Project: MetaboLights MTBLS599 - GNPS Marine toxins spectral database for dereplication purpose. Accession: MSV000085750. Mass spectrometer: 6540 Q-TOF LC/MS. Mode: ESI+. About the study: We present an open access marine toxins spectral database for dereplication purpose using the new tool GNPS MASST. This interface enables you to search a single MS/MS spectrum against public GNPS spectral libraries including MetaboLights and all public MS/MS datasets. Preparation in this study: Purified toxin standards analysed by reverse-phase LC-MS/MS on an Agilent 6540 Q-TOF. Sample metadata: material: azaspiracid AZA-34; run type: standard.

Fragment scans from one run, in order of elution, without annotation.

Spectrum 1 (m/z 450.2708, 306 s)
intense (> 40 %)	89.0591
moderate (10–40 %)	62.9284; 67.0537; 70.0648; 71.0851; 73.0642; 77.0380; 81.0694; 85.1004; 87.0431; 91.0533; 133.0850
faint (≤ 10 %)	64.9265; 65.0383; 69.0690; 71.0486; 73.0274; 79.0542; 83.0849; 88.0754; 90.0630; 93.0694; 95.0842; 105.0682; 107.0825; 119.0842; 121.0979; 168.1383

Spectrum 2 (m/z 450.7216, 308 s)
intense (> 40 %)	71.0781; 89.0505
moderate (10–40 %)	62.9221; 85.0925; 87.0346
faint (≤ 10 %)	64.9205; 65.0320; 67.0472; 69.0625; 70.0580; 71.0415; 73.0210; 73.0571; 77.0303; 79.0459; 81.0610; 83.0764; 88.0662; 90.0541; 91.0447; 93.0606; 95.0754; 105.0584; 117.0787; 123.0675; 133.0720; 168.1209; 362.2318

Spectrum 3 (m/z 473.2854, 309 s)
intense (> 40 %)	89.0592; 168.1372
moderate (10–40 %)	62.9286; 64.9265; 67.0539; 69.0695; 70.0651; 71.0847; 73.0638; 77.0380; 79.0539; 81.0329; 81.0691; 85.1003; 87.0434; 91.0541; 93.0691; 133.0862; 154.1213; 251.1259; 319.1524; 362.2670; 462.3191; 463.3241
faint (≤ 10 %)	73.0278; 83.0848; 88.0751; 363.2715

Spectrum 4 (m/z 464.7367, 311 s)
intense (> 40 %)	89.0503; 168.1206; 362.2310; 462.2733
moderate (10–40 %)	62.9222; 64.9202; 67.0467; 69.0622; 70.0578; 71.0414; 71.0783; 77.0300; 79.0452; 81.0253; 81.0616; 85.0921; 87.0353; 91.0450; 93.0601; 95.0750; 125.0467; 133.0720; 154.1058; 169.1258; 193.0657; 251.1021; 319.1209; 363.2354

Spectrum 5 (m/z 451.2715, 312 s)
intense (> 40 %)	168.1376; 362.2677
moderate (10–40 %)	81.0330; 89.0591; 125.0589; 154.1218; 169.1406; 193.0847; 220.1684; 251.1274; 319.1529; 363.2715; 444.3087
faint (≤ 10 %)	70.0644; 113.0591; 126.1265; 151.1106; 183.1006; 189.1267; 193.1210; 209.0796; 219.1367; 245.1520; 262.1788; 263.1635; 301.1417; 337.1631; 344.2562

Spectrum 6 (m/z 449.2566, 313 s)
intense (> 40 %)	168.1381; 362.2682
moderate (10–40 %)	81.0330; 125.0590; 154.1219; 169.1412; 220.1689; 251.1273; 319.1531; 363.2713; 444.3088
faint (≤ 10 %)	126.1271; 151.1108; 189.1266; 193.0850; 193.1211; 209.0800; 219.1011; 219.1368; 245.1527; 252.1303; 262.1785; 263.1639; 275.1267; 301.1424; 320.1561; 337.1636; 344.2559

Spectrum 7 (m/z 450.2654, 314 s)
intense (> 40 %)	168.1380; 362.2684
moderate (10–40 %)	81.0330; 125.0593; 154.1216; 169.1410; 193.0851; 220.1687; 251.1272; 319.1529; 363.2712; 444.3090
faint (≤ 10 %)	95.0487; 113.0587; 126.1270; 151.1107; 165.0903; 189.1264; 193.1212; 209.0797; 219.1371; 245.1524; 252.1302; 262.1788; 263.1635; 301.1427; 337.1637; 344.2565

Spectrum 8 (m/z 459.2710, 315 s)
intense (> 40 %)	168.1377; 362.2675
moderate (10–40 %)	81.0329; 125.0590; 154.1219; 169.1416; 193.0850; 220.1686; 251.1270; 319.1531; 363.2710; 444.3086
faint (≤ 10 %)	70.0646; 89.0589; 126.1268; 151.1105; 189.1267; 193.1211; 209.0795; 219.1365; 245.1523; 252.1300; 262.1790; 263.1637; 301.1419; 337.1634; 344.2566; 445.3114

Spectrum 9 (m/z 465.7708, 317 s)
intense (> 40 %)	168.1375; 362.2673; 462.3197
moderate (10–40 %)	62.9285; 70.0652; 81.0332; 89.0588; 125.0589; 154.1216; 193.0850; 220.1686; 251.1269; 319.1530; 363.2718; 444.3079; 463.3225
faint (≤ 10 %)	60.0445; 67.0535; 71.0851; 73.0279; 77.0378; 87.0435; 151.1107; 169.1411; 219.1362; 245.1519; 263.1631; 344.2555

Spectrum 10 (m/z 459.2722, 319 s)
intense (> 40 %)	62.9284; 65.0380; 67.0535; 89.0593; 168.1371
moderate (10–40 %)	60.0443; 64.9263; 69.0691; 70.0648; 71.0486; 71.0849; 73.0274; 73.0641; 77.0376; 79.0538; 81.0330; 81.0694; 83.0844; 87.0431; 88.0747; 91.0538; 95.0851; 107.0848; 109.0991; 133.0864; 154.1214; 251.1277; 362.2677

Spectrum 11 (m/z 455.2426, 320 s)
intense (> 40 %)	62.9285; 65.0380; 67.0539; 71.0853; 77.0383; 89.0585; 168.1379
moderate (10–40 %)	60.0436; 64.9268; 69.0695; 70.0643; 71.0492; 73.0275; 79.0533; 80.0507; 81.0694; 87.0431; 88.0750; 91.0536; 93.0336; 93.0688; 95.0841; 105.0686; 107.0489; 109.1001; 133.0860; 251.1280; 362.2668

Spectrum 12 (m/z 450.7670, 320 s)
intense (> 40 %)	62.9285; 65.0381; 67.0535; 77.0380; 89.0590
moderate (10–40 %)	60.0447; 60.0804; 64.9269; 69.0689; 70.0645; 71.0483; 71.0847; 73.0277; 79.0532; 81.0698; 83.0854; 85.1003; 87.0431; 88.0749; 91.0533; 93.0692; 95.0850; 105.0684; 107.0848; 109.1007; 133.0854; 168.1371; 362.2664

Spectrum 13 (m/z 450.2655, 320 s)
intense (> 40 %)	62.9283; 65.0379; 67.0537; 77.0377; 89.0589
moderate (10–40 %)	60.0438; 64.9268; 69.0686; 70.0644; 71.0487; 71.0846; 73.0276; 79.0534; 81.0696; 87.0428; 88.0756; 91.0532; 93.0331; 93.0693; 95.0844; 105.0695; 107.0849; 109.1001; 115.0530; 133.0857; 149.0225; 168.1375; 362.2668

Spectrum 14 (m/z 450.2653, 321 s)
intense (> 40 %)	62.9283; 65.0382; 67.0534; 70.0649; 77.0379; 81.0689; 89.0590; 91.0538
moderate (10–40 %)	64.9264; 69.0694; 71.0476; 71.0849; 73.0285; 73.0642; 79.0527; 80.0524; 83.0844; 85.1003; 87.0434; 88.0758; 93.0693; 95.0850; 105.0689; 107.0852; 109.0998; 133.0851; 168.1369; 362.2647

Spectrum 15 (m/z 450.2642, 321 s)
intense (> 40 %)	62.9282; 65.0380; 67.0536; 70.0644; 71.0853; 77.0383; 89.0589; 91.0536
moderate (10–40 %)	60.0442; 64.9268; 69.0691; 71.0485; 73.0283; 79.0538; 81.0693; 83.0849; 87.0432; 88.0754; 93.0690; 95.0848; 97.0668; 105.0689; 107.0845; 119.0850; 123.0790; 133.0856; 168.1367; 184.0726

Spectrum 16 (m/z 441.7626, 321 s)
intense (> 40 %)	62.9282; 65.0380; 67.0538; 69.0690; 77.0378; 89.0591
moderate (10–40 %)	60.0446; 64.9264; 70.0645; 71.0487; 71.0849; 73.0284; 73.0632; 79.0535; 81.0690; 87.0434; 88.0747; 90.9754; 91.0536; 93.0690; 95.0841; 101.0579; 105.0687; 107.0843; 109.1005; 123.0797; 133.0863; 168.1368

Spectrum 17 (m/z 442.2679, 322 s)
intense (> 40 %)	62.9284; 65.0379; 67.0540; 69.0693; 81.0691; 89.0591
moderate (10–40 %)	64.9268; 70.0650; 71.0491; 71.0848; 73.0269; 73.0646; 77.0377; 79.0535; 80.0509; 83.0844; 87.0434; 88.0749; 90.9756; 91.0536; 93.0688; 95.0848; 105.0688; 109.1010; 119.0838; 123.0793; 133.0847; 168.1387

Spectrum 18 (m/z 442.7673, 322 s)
intense (> 40 %)	62.9285; 65.0379; 67.0537; 70.0648; 81.0695; 89.0585; 91.0535
moderate (10–40 %)	60.0438; 64.9260; 69.0690; 71.0485; 71.0849; 73.0275; 77.0377; 79.0537; 83.0847; 85.1006; 87.0433; 88.0751; 90.9757; 93.0694; 95.0840; 97.1008; 105.0685; 107.0848; 119.0841; 133.0860; 168.1374

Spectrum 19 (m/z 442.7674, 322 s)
intense (> 40 %)	62.9283; 67.0535; 77.0376; 81.0692; 89.0595; 91.0531
moderate (10–40 %)	60.0430; 64.9267; 65.0381; 69.0335; 69.0691; 70.0645; 71.0487; 71.0850; 72.0803; 73.0275; 79.0534; 80.0529; 83.0842; 87.0431; 88.0754; 93.0688; 95.0847; 105.0692; 107.0842; 109.0996; 133.0868; 168.1373

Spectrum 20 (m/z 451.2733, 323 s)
intense (> 40 %)	62.9281; 65.0373; 67.0538; 70.0642; 77.0381; 81.0691; 89.0593
moderate (10–40 %)	64.9265; 69.0691; 71.0488; 71.0852; 73.0274; 79.0535; 80.0501; 83.0849; 87.0431; 88.0753; 91.0536; 93.0697; 95.0846; 97.0644; 97.1005; 105.0695; 107.0846; 109.0998; 119.0839; 133.0853; 168.1362

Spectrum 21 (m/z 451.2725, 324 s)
intense (> 40 %)	62.9284; 67.0537; 69.0696; 70.0647; 77.0383; 79.0536; 81.0690; 89.0591; 91.0529; 95.0847
moderate (10–40 %)	64.9263; 65.0382; 71.0486; 71.0851; 73.0279; 73.0641; 83.0842; 85.0999; 87.0434; 88.0748; 93.0695; 97.1005; 105.0692; 107.0854; 109.1006; 133.0858; 168.1372; 320.2535

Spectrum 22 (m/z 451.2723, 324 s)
intense (> 40 %)	62.9285; 67.0535; 69.0692; 70.0644; 77.0378; 79.0537; 81.0690; 89.0589; 91.0535
moderate (10–40 %)	60.0441; 64.9262; 65.0379; 71.0483; 71.0848; 73.0282; 83.0847; 85.0996; 87.0425; 93.0686; 95.0844; 97.0642; 105.0690; 109.0642; 109.1018; 133.0851; 168.1368; 320.2531; 362.2662

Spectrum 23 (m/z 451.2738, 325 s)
intense (> 40 %)	62.9283; 67.0538; 69.0695; 70.0653; 77.0378; 79.0535; 81.0689; 89.0594; 91.0539; 95.0846
moderate (10–40 %)	60.0456; 64.9263; 65.0378; 71.0481; 71.0849; 73.0279; 80.0522; 87.0435; 88.0752; 93.0691; 99.0424; 105.0694; 107.0831; 109.0996; 123.0801; 133.0862; 168.1369; 320.2532

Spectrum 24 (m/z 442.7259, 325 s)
intense (> 40 %)	67.0468; 81.0609; 89.0502; 91.0442
moderate (10–40 %)	60.0379; 62.9219; 64.9203; 65.0317; 69.0624; 70.0577; 71.0419; 71.0785; 73.0204; 77.0302; 79.0458; 80.0442; 83.0766; 85.0916; 87.0348; 88.0657; 90.9666; 93.0604; 95.0754; 105.0579; 109.0894; 120.0679; 123.0684; 133.0730

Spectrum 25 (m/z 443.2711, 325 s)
intense (> 40 %)	62.9285; 67.0540; 81.0694; 89.0591
moderate (10–40 %)	60.0454; 60.0804; 64.9266; 65.0378; 69.0694; 70.0648; 71.0483; 71.0846; 73.0280; 77.0382; 79.0536; 83.0843; 87.0433; 88.0745; 91.0534; 93.0689; 95.0846; 101.0598; 105.0702; 107.0835; 109.0999; 119.0840; 121.1003; 133.0855

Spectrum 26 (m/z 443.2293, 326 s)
intense (> 40 %)	62.9224; 67.0474; 89.0503
moderate (10–40 %)	60.0385; 60.0747; 64.9203; 65.0313; 69.0629; 70.0580; 71.0422; 71.0777; 73.0209; 73.0573; 77.0308; 79.0461; 81.0618; 83.0767; 85.0917; 87.0355; 88.0666; 90.9677; 91.0446; 93.0602; 95.0755; 97.0546; 109.0892; 115.0413; 133.0715

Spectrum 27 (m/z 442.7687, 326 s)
intense (> 40 %)	62.9285; 67.0538; 77.0380; 81.0696; 89.0591
moderate (10–40 %)	64.9262; 65.0376; 69.0693; 70.0648; 71.0483; 71.0846; 73.0274; 73.0642; 79.0535; 83.0848; 85.0993; 87.0435; 88.0743; 90.9760; 91.0538; 93.0690; 95.0849; 107.0840; 109.1004; 123.0802; 133.0860; 197.1998; 198.1848

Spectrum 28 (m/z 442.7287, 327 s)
intense (> 40 %)	62.9227; 67.0468; 89.0504; 91.0447; 197.1813
moderate (10–40 %)	60.0391; 64.9207; 65.0321; 69.0625; 70.0581; 71.0416; 71.0784; 73.0207; 73.0572; 77.0308; 79.0460; 81.0617; 83.0770; 87.0346; 88.0665; 93.0605; 95.0757; 105.0589; 107.0742; 109.0892; 123.0673; 133.0739; 198.1656

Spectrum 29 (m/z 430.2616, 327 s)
intense (> 40 %)	67.0537; 77.0382; 89.0590; 197.1994; 198.1852
moderate (10–40 %)	62.9285; 64.9259; 65.0380; 69.0688; 70.0653; 71.0487; 71.0852; 73.0271; 73.0639; 79.0531; 81.0686; 83.0852; 87.0433; 88.0744; 91.0534; 93.0692; 95.0845; 105.0689; 107.0844; 109.0996; 119.0842; 133.0845; 394.3772

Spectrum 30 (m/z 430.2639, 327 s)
intense (> 40 %)	62.9283; 89.0591; 197.1996; 198.1835
moderate (10–40 %)	60.0449; 64.9267; 65.0373; 67.0533; 69.0697; 70.0643; 71.0482; 71.0845; 73.0274; 73.0639; 77.0378; 79.0535; 81.0690; 83.0844; 87.0428; 88.0756; 91.0535; 93.0687; 95.0854; 107.0843; 109.1005; 123.0806; 133.0853; 394.3754

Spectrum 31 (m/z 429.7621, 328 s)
intense (> 40 %)	62.9284; 69.0692; 89.0590; 197.1998
moderate (10–40 %)	64.9263; 65.0380; 67.0536; 70.0645; 71.0486; 71.0850; 73.0278; 73.0644; 77.0377; 79.0536; 81.0687; 83.0849; 85.1006; 87.0430; 88.0747; 91.0537; 93.0695; 95.0846; 105.0695; 107.0844; 109.0991; 133.0856; 198.1852; 394.3749

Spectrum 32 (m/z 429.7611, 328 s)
intense (> 40 %)	62.9283; 67.0537; 77.0381; 89.0591
moderate (10–40 %)	60.0458; 64.9267; 65.0381; 69.0690; 70.0645; 71.0491; 71.0851; 73.0282; 73.0642; 79.0538; 81.0692; 83.0853; 87.0423; 88.0749; 91.0532; 93.0687; 95.0849; 105.0692; 109.0997; 123.0801; 133.0862; 197.2005; 198.1844; 394.3756

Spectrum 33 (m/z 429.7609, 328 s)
intense (> 40 %)	89.0591
moderate (10–40 %)	60.0438; 62.9287; 64.9267; 67.0534; 69.0696; 70.0649; 71.0490; 71.0849; 73.0276; 73.0647; 77.0378; 79.0538; 81.0699; 83.0847; 85.1014; 87.0435; 88.0752; 90.9759; 91.0540; 93.0686; 95.0852; 97.0651; 107.0842; 121.0996; 133.0853; 197.2007; 198.1840

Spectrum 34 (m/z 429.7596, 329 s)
intense (> 40 %)	62.9284; 89.0592
moderate (10–40 %)	60.0438; 64.9261; 65.0380; 67.0535; 69.0695; 70.0645; 71.0485; 71.0851; 73.0288; 73.0638; 77.0383; 79.0535; 81.0693; 83.0852; 85.1011; 87.0435; 88.0744; 91.0537; 93.0682; 95.0848; 105.0685; 109.1012; 123.0800; 133.0869; 197.2005; 198.1843

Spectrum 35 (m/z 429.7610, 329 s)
intense (> 40 %)	77.0383; 89.0592
moderate (10–40 %)	60.0443; 62.9280; 64.9264; 65.0372; 67.0534; 69.0692; 70.0648; 71.0487; 71.0854; 73.0277; 73.0638; 79.0533; 81.0694; 85.1001; 87.0430; 88.0750; 91.0535; 93.0691; 95.0853; 97.0624; 105.0689; 107.0849; 121.1002; 133.0858; 197.1998
faint (≤ 10 %)	83.0856

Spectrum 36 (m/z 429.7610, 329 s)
intense (> 40 %)	89.0589
moderate (10–40 %)	62.9286; 64.9261; 65.0371; 67.0536; 69.0690; 70.0648; 71.0487; 71.0852; 73.0282; 73.0642; 77.0382; 79.0536; 81.0691; 85.1007; 87.0430; 91.0536; 93.0688; 95.0847; 105.0687; 109.1001; 133.0854
faint (≤ 10 %)	60.0439; 83.0841; 88.0753; 107.0843; 123.0805; 197.1998

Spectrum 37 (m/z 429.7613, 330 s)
intense (> 40 %)	62.9283; 89.0591
moderate (10–40 %)	60.0443; 64.9271; 65.0383; 67.0536; 69.0689; 70.0649; 71.0483; 71.0848; 73.0279; 73.0640; 77.0380; 79.0539; 81.0692; 83.0842; 85.1004; 87.0437; 88.0753; 91.0538; 93.0692; 95.0851; 105.0695; 107.0851; 109.1011; 121.0995; 133.0856
faint (≤ 10 %)	120.0796

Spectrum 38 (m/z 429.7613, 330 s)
intense (> 40 %)	89.0590
moderate (10–40 %)	62.9284; 64.9264; 65.0376; 67.0538; 69.0690; 70.0650; 71.0482; 71.0847; 73.0273; 73.0646; 77.0380; 79.0536; 81.0695; 83.0847; 85.1007; 87.0431; 88.0748; 91.0537; 93.0676; 95.0848; 105.0696; 109.1001; 133.0852
faint (≤ 10 %)	80.9469; 90.9745; 107.0845; 119.0849

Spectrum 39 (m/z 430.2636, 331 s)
intense (> 40 %)	89.0590
moderate (10–40 %)	62.9285; 64.9266; 67.0537; 69.0696; 70.0645; 71.0487; 71.0850; 73.0281; 73.0644; 77.0378; 79.0543; 81.0690; 85.1005; 87.0433; 91.0533; 95.0849; 133.0846
faint (≤ 10 %)	65.0379; 83.0854; 88.0748; 90.9757; 93.0683; 105.0699; 107.0843; 109.0994; 119.0845; 123.0799

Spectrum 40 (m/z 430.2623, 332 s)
intense (> 40 %)	89.0591
moderate (10–40 %)	62.9283; 64.9267; 67.0537; 69.0694; 70.0648; 71.0850; 73.0278; 77.0380; 79.0543; 81.0690; 85.1005; 87.0434; 91.0538; 95.0845; 133.0846
faint (≤ 10 %)	60.0440; 65.0375; 71.0482; 73.0644; 88.0757; 90.0612; 90.9763; 93.0687; 105.0691; 107.0848; 109.0999; 123.0793

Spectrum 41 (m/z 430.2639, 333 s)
intense (> 40 %)	89.0593
moderate (10–40 %)	62.9284; 67.0536; 69.0687; 70.0648; 71.0849; 73.0642; 77.0380; 81.0695; 85.1007; 87.0434; 133.0853
faint (≤ 10 %)	64.9266; 65.0382; 71.0487; 73.0284; 79.0539; 83.0852; 90.9755; 91.0538; 93.0684; 95.0850; 97.0995; 105.0692; 107.0839; 109.0999; 119.0844; 123.0803

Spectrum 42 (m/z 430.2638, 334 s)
intense (> 40 %)	89.0590
moderate (10–40 %)	62.9283; 67.0536; 69.0698; 70.0643; 71.0851; 77.0378; 81.0694; 85.1004; 87.0431; 91.0536; 133.0849
faint (≤ 10 %)	60.0445; 64.9267; 71.0486; 73.0277; 73.0638; 79.0533; 80.0498; 83.0844; 88.0747; 93.0691; 95.0845; 105.0693; 109.0999; 115.0531; 123.0793; 227.2005

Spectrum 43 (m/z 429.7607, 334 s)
intense (> 40 %)	71.0848; 89.0590
moderate (10–40 %)	62.9283; 67.0534; 69.0692; 70.0649; 73.0644; 77.0382; 85.1005; 87.0430; 91.0536; 133.0852
faint (≤ 10 %)	64.9267; 71.0483; 73.0282; 79.0535; 81.0690; 83.0853; 88.0746; 90.9753; 93.0692; 95.0846; 97.1004; 105.0694; 107.0840; 119.0836; 123.0795; 227.1987

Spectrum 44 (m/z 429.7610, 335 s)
intense (> 40 %)	89.0593
moderate (10–40 %)	62.9284; 69.0695; 70.0650; 71.0851; 73.0283; 77.0383; 85.1004; 87.0429; 133.0852
faint (≤ 10 %)	64.9267; 65.0381; 67.0536; 71.0482; 73.0637; 79.0537; 81.0696; 83.0853; 88.0750; 91.0534; 93.0687; 95.0844; 105.0692; 107.0840; 109.1005; 121.0983; 123.0785; 227.1988

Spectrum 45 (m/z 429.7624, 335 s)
intense (> 40 %)	89.0591
moderate (10–40 %)	62.9283; 67.0536; 70.0650; 71.0848; 77.0381; 85.1002; 87.0430
faint (≤ 10 %)	64.9261; 65.0381; 69.0695; 71.0482; 73.0280; 73.0640; 79.0532; 81.0688; 83.0844; 88.0748; 90.0629; 91.0539; 93.0692; 95.0847; 97.1011; 105.0691; 107.0848; 109.1000; 133.0847; 227.1999

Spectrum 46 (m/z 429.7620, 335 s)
intense (> 40 %)	89.0591
moderate (10–40 %)	62.9281; 67.0537; 69.0693; 70.0651; 71.0485; 71.0850; 77.0380; 85.1005; 87.0433
faint (≤ 10 %)	60.0453; 64.9268; 65.0383; 73.0277; 73.0642; 79.0531; 81.0698; 83.0850; 88.0746; 91.0537; 95.0852; 97.1010; 105.0691; 107.0845; 109.1001; 123.0797; 133.0851; 227.1983

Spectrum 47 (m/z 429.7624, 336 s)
intense (> 40 %)	71.0850; 89.0593
moderate (10–40 %)	62.9284; 67.0537; 69.0693; 70.0647; 77.0380; 81.0693; 85.1001; 87.0432; 91.0539; 95.0843; 133.0861
faint (≤ 10 %)	64.9265; 65.0382; 71.0482; 72.0862; 73.0273; 73.0642; 79.0534; 80.0502; 83.0850; 88.0753; 93.0683; 97.0639; 97.0995; 105.0687; 109.1005

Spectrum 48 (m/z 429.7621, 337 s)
intense (> 40 %)	71.0852; 89.0592
moderate (10–40 %)	62.9286; 64.9264; 67.0535; 69.0694; 70.0645; 71.0488; 73.0279; 73.0643; 77.0379; 79.0535; 81.0696; 85.1007; 87.0434; 91.0539; 95.0847; 109.1007; 133.0853
faint (≤ 10 %)	60.0806; 65.0382; 83.0851; 88.0744; 93.0689; 97.0647; 101.0591; 105.0692; 123.0810

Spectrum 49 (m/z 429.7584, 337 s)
intense (> 40 %)	71.0850; 89.0592
moderate (10–40 %)	62.9283; 64.9266; 65.0382; 67.0536; 69.0695; 70.0648; 71.0487; 73.0275; 77.0376; 79.0535; 81.0693; 83.0847; 85.1006; 87.0435; 88.0749; 91.0533; 93.0689; 95.0846; 109.1002; 133.0847
faint (≤ 10 %)	60.0807; 73.0640; 94.0653; 107.0835; 123.0798; 184.0723

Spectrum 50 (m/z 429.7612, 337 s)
intense (> 40 %)	89.0592
moderate (10–40 %)	62.9284; 64.9259; 67.0535; 69.0694; 70.0648; 71.0483; 71.0848; 73.0276; 77.0378; 79.0538; 81.0694; 85.1007; 87.0433; 88.0749; 91.0540; 95.0846; 105.0689; 107.0835; 133.0856
faint (≤ 10 %)	60.0435; 65.0374; 73.0644; 80.0507; 83.0845; 93.0685; 109.1007; 121.0992

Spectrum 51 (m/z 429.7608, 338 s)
intense (> 40 %)	89.0594
moderate (10–40 %)	62.9284; 64.9267; 65.0377; 67.0536; 69.0692; 70.0647; 71.0483; 71.0847; 73.0284; 73.0640; 77.0379; 79.0538; 81.0693; 83.0848; 85.1003; 87.0433; 88.0748; 91.0537; 93.0693; 95.0849; 105.0687; 107.0851; 109.0999; 133.0856
faint (≤ 10 %)	90.9757; 123.0796; 135.1147
